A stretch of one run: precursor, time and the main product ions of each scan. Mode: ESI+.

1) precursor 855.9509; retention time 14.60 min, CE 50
110.0717   100 / 120.0813   35 / 129.1034   31 / 128.0687   30

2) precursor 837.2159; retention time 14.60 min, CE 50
110.0713   100 / 625.4634   61 / 534.0833   54 / 97.0751   54 / 736.6057   54

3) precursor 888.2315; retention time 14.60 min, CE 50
110.0714   100 / 144.4298   47 / 128.2019   45 / 830.0914   40

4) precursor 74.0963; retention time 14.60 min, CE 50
74.0964   100 / 46.0651   11

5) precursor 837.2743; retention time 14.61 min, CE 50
4180.6294   100 / 1047.8027   83

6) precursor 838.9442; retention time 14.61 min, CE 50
110.0714   100 / 149.1028   72 / 508.0038   71 / 172.0155   66

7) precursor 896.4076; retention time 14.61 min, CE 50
418.1055   100

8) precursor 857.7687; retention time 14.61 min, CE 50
827.9690   100

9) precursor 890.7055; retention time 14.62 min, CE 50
654.3587   100 / 767.4474   81 / 553.3091   64 / 772.4277   61 / 866.5051   59 / 879.8181   34 / 656.3710   33 / 400.1622   32 /
497.2179   32 / 876.4864   30 / 467.1872   29 / 577.3000   26 / 738.0463   26 / 768.4230   26 / 655.3660   24 / 736.4105   24 /
773.9386   23 / 445.2081   19

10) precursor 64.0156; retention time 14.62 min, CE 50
43.7828   100 / 43.6691   100 / 55.0704   96 / 58.5930   96 / 48.0341   94 / 54.3256   91 / 44.9692   90 / 59.5005   90 /
48.4336   88 / 48.1146   88 / 48.3740   87 / 47.8509   86 / 40.0940   86 / 43.6211   85 / 46.1892   83 / 47.0463   82 /
54.8691   81 / 40.2532   81 / 41.0926   81 / 57.1521   80 / 50.9887   78 / 41.9090   76

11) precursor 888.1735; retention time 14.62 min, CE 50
228.4331   100 / 488.7809   59 / 95.6287   56 / 122.0635   55 / 110.0721   53 / 97.5590   50

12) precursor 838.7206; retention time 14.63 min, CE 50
110.0713   100 / 129.1025   80 / 214.9746   80 / 764.6459   74 / 89.0033   72

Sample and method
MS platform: Thermo Orbitrap Exploris 240
Sample: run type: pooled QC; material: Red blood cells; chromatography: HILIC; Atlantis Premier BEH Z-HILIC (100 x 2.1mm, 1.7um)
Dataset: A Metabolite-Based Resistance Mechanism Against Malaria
